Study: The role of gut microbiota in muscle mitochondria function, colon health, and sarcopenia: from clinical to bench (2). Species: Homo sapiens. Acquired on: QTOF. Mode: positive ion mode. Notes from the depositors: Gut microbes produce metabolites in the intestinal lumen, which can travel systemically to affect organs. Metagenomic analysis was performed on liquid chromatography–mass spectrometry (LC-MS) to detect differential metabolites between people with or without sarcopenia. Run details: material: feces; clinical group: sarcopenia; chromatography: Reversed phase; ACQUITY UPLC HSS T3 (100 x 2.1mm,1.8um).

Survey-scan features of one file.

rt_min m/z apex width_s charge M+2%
12.05 547.901 2.9e2 3 - -
12.06 399.307 3.3e2 4 - -
12.07 130.108 1.1e3 3 - -
12.07 80.948 1.0e3 3 - -
12.07 443.335 5.6e2 11 - -
12.07 381.297 5.5e2 2 - -
12.07 229.141 3.8e2 4 - -
12.08 271.973 1.0e3 2 - -
12.08 244.954 8.1e2 2 - -
12.08 485.359 5.6e2 6 - -
12.08 501.375 3.0e2 3 - -
12.10 202.969 1.4e3 2 - -
12.12 329.007 8.8e2 2 - -
12.13 247.004 1.6e3 2 - -
12.13 278.955 1.0e3 2 - -
12.13 502.972 6.9e2 2 - -
12.13 82.998 1.1e3 3 - -
12.13 480.979 9.7e2 2 - -
12.13 578.958 8.5e2 9 - -
12.14 282.014 1.2e3 3 - -
12.14 354.941 8.3e2 10 - -
12.14 342.960 4.1e2 8 - -
12.14 340.966 3.9e2 2 - -
12.14 400.974 3.6e2 2 - -
12.15 556.965 1.3e3 2 - -
12.15 457.283 6.8e2 5 - -
12.15 736.946 3.5e2 4 - -
12.16 654.944 1.6e3 4 - -
12.16 315.007 1.3e3 5 - -
12.16 187.064 7.5e2 11 - -
12.16 175.028 7.2e2 11 - -
12.16 71.953 4.4e2 5 - -
12.17 730.930 1.6e3 3 - -
12.17 260.957 1.5e3 5 - -
12.17 158.997 1.4e3 10 - -
12.17 418.946 8.2e2 3 - -
12.17 590.914 8.0e2 3 - -
12.17 512.929 5.6e2 4 - -
12.17 812.931 4.7e2 3 - -
12.17 576.934 4.4e2 2 - -
12.17 888.918 4.2e2 2 - -
12.17 592.909 3.6e2 2 - -
12.18 432.926 1.3e3 4 - -
12.18 199.001 7.3e2 6 - -
12.18 434.922 6.8e2 3 - -
12.18 102.969 6.7e2 6 - -
12.18 339.971 6.6e2 9 - -
12.18 532.926 4.2e2 4 - -
12.18 345.053 3.9e2 3 - -
12.18 159.970 1.4e3 8 - -
12.18 315.963 6.4e2 5 - -
12.18 514.929 4.0e2 4 - -
12.19 358.936 3.5e2 5 - -
12.19 85.941 3.1e2 4 - -
12.19 200.996 2.7e2 3 - -
12.21 356.940 7.6e2 8 - -
12.21 100.958 3.8e2 4 - -
12.21 456.940 3.6e2 8 - -
12.22 265.112 3.0e2 2 - -
12.24 216.950 3.6e2 5 - -
12.25 374.938 5.4e2 12 - -
12.27 381.297 5.7e2 11 - -
12.28 278.955 3.7e2 9 - -
12.29 344.984 6.1e2 9 - -
12.33 104.993 1.2e3 10 - -
12.33 186.118 2.6e2 7 - -
12.36 130.159 3.1e2 16 - -
12.38 155.974 4.1e2 4 - -
12.38 535.268 3.6e2 8 - -
12.38 80.948 5.4e2 5 - -
12.39 115.957 5.0e2 3 - -
12.40 74.932 7.4e2 3 - -
12.42 205.143 3.5e2 12 - -
12.43 163.133 1.3e3 15 - -
12.44 107.070 5.8e2 14 - -
12.47 193.973 3.1e2 6 - -
12.48 87.044 8.8e2 15 - -
12.48 104.993 8.6e2 11 - -
12.49 180.978 1.6e3 12 - -
12.49 338.967 5.7e2 8 - -
12.49 89.060 4.1e2 16 - -
12.49 80.948 3.3e2 6 - -
12.51 183.953 2.6e2 7 - -
12.53 102.969 4.2e2 12 - -
12.53 175.028 3.9e2 13 - -
12.58 107.967 4.8e2 16 - -
12.58 187.064 4.4e2 15 - -
12.61 86.061 3.9e2 19 - -
12.63 82.998 3.8e2 11 - -
12.63 71.953 3.5e2 9 - -
12.63 98.962 3.5e2 7 - -
12.64 130.108 3.4e2 12 - -
12.65 159.992 4.5e2 23 - -
12.65 74.932 3.6e2 13 - -
12.77 142.938 4.7e2 18 - -
12.78 218.974 3.9e2 13 - -
12.81 177.948 1.7e3 25 - -
12.90 194.963 4.1e2 27 - -
12.92 86.061 2.2e2 2 - -
12.93 87.938 6.0e2 33 - -
12.93 108.962 3.1e2 3 - -
12.93 81.938 2.9e2 9 - -
12.94 78.023 3.3e2 4 - -
12.95 218.975 3.4e2 4 - -
12.96 108.451 3.7e2 15 - -
12.96 163.133 2.5e2 4 - -
13.01 127.956 3.2e2 5 - -
13.02 144.982 8.9e2 39 - -
13.02 130.966 3.7e2 16 - -
13.02 115.957 3.4e2 10 - -
13.02 107.967 3.4e2 4 - -
13.06 56.966 3.5e2 8 - -
13.07 116.437 5.1e2 35 - -
13.12 90.936 4.4e2 24 - -
13.15 90.903 3.4e2 10 - -
13.17 234.890 3.4e2 29 - -
13.17 350.901 3.0e2 4 - -
13.20 115.953 4.0e2 5 - -
13.22 193.973 2.4e2 5 - -
13.23 86.061 3.8e2 37 - -
13.23 212.992 2.9e2 4 - -
13.24 71.930 2.4e2 3 - -
13.25 81.938 3.5e2 5 - -
13.26 74.932 3.7e2 42 - -
13.27 233.003 2.5e2 6 - -
13.33 142.938 2.7e2 3 - -
13.33 71.930 2.2e2 3 - -
13.34 295.956 3.0e2 3 - -
13.35 90.936 3.4e2 11 - -
13.36 85.943 2.8e2 4 - -
13.36 81.938 3.4e2 4 - -
13.38 131.974 4.1e2 10 - -
13.38 145.966 3.2e2 6 - -
13.40 61.527 4.0e2 10 - -
13.40 229.918 3.7e2 14 - -
13.42 338.967 3.2e2 4 - -
13.44 99.924 3.9e2 36 - -
13.46 100.957 3.6e2 42 - -
13.46 159.032 3.1e2 11 - -
13.47 145.966 3.7e2 25 - -
13.47 116.437 2.9e2 6 - -
13.49 170.982 3.1e2 6 - -
13.50 217.038 2.5e2 5 - -
13.53 101.008 3.3e2 5 - -
13.56 118.910 3.0e2 3 - -
13.59 338.967 2.9e2 2 - -
13.61 217.038 2.8e2 2 - -
13.62 131.974 3.2e2 13 - -
13.62 116.928 3.1e2 16 - -
13.62 71.930 2.8e2 10 - -
13.63 55.935 3.2e2 8 - -
13.66 100.974 4.1e2 7 - -
13.66 99.924 3.5e2 4 - -
13.66 84.996 3.0e2 4 - -
13.66 61.527 4.3e2 16 - -
13.66 183.953 3.1e2 11 - -
13.67 148.976 3.0e2 2 - -
13.67 170.983 3.0e2 5 - -
13.67 54.987 2.9e2 10 - -
13.69 205.987 3.8e2 13 - -
13.69 101.009 3.5e2 11 - -
13.69 84.080 2.8e2 3 - -
13.72 350.900 2.6e2 4 - -
13.75 196.951 3.0e2 4 - -
13.77 86.061 3.4e2 4 - -
13.77 118.910 2.8e2 8 - -
13.78 240.987 2.9e2 3 - -
13.80 54.987 3.0e2 6 - -
13.83 80.948 2.9e2 11 - -
13.84 184.045 3.1e2 16 - -
13.86 193.973 3.1e2 3 - -
13.87 116.928 3.2e2 6 - -
13.88 183.953 3.0e2 9 - -
13.91 55.934 3.0e2 8 - -
13.92 100.957 3.4e2 5 - -
13.92 99.924 2.7e2 4 - -
13.93 148.976 2.6e2 3 - -
